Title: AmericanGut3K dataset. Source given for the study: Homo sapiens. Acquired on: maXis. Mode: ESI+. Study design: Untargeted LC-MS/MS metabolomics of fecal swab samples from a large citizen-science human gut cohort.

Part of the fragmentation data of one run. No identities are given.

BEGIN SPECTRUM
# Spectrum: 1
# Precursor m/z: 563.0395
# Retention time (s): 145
# m/e, Intensity
156.0090, 5
271.0310, 15
293.0145, 100
294.0197, 12
295.0085, 15
311.0247, 12
363.0090, 5
END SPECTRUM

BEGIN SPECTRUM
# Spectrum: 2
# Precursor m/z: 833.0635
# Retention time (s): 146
# m/e, Intensity
293.0144, 100
294.0121, 8
295.0121, 11
311.0257, 10
563.0452, 9
END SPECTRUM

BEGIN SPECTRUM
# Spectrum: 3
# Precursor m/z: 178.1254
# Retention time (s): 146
# m/e, Intensity
91.0536, 7
103.0037, 11
119.0499, 28
130.9962, 14
167.0161, 6
178.1232, 100
END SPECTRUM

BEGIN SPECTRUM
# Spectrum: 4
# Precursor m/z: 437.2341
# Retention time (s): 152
# m/e, Intensity
115.9967, 9
210.9323, 10
295.9564, 10
354.4276, 12
357.0480, 10
357.8794, 12
367.0050, 10
413.0834, 11
424.7982, 10
437.2354, 100
END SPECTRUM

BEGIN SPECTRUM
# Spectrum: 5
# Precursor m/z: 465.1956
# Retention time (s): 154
# m/e, Intensity
163.1566, 10
293.0186, 9
359.2598, 8
376.8298, 11
393.4062, 9
407.1854, 17
423.2199, 9
436.9715, 9
448.2583, 8
465.1918, 100
END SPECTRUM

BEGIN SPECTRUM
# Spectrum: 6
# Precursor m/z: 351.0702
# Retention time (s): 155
# m/e, Intensity
172.0899, 6
173.0938, 52
174.1006, 16
205.0838, 8
221.1056, 7
294.7377, 7
295.8953, 6
318.3032, 8
349.1635, 7
351.0710, 100
END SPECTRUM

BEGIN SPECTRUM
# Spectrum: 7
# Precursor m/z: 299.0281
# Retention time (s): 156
# m/e, Intensity
95.0842, 6
116.0274, 5
136.0403, 8
148.0509, 8
183.9729, 5
184.0071, 74
185.0071, 11
191.9435, 5
250.1100, 6
299.0293, 100
END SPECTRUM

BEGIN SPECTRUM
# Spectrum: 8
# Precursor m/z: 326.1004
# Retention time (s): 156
# m/e, Intensity
160.9706, 7
174.1312, 9
182.0590, 12
213.0452, 8
249.0566, 8
252.0622, 18
270.0724, 9
283.0795, 12
285.1321, 9
326.1031, 100
END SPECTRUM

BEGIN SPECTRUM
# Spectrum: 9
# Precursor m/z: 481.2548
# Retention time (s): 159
# m/e, Intensity
161.0015, 82
230.9571, 100
242.0462, 74
339.2036, 85
383.4588, 74
395.8692, 68
413.0276, 59
445.0269, 88
460.9308, 71
460.9737, 76
END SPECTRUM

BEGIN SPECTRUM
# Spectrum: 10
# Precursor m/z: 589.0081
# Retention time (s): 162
# m/e, Intensity
156.0112, 6
285.0224, 18
287.0174, 7
307.0028, 100
308.0080, 9
308.9999, 15
325.0135, 5
358.9934, 5
377.0006, 8
END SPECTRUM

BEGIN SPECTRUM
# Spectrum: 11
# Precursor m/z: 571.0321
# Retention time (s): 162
# m/e, Intensity
156.0117, 64
157.0149, 5
285.0212, 100
286.0238, 11
287.0182, 33
288.0206, 4
END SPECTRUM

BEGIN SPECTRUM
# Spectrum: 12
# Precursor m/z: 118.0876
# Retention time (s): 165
# m/e, Intensity
116.9680, 13
117.0903, 11
117.9320, 8
118.0859, 100
END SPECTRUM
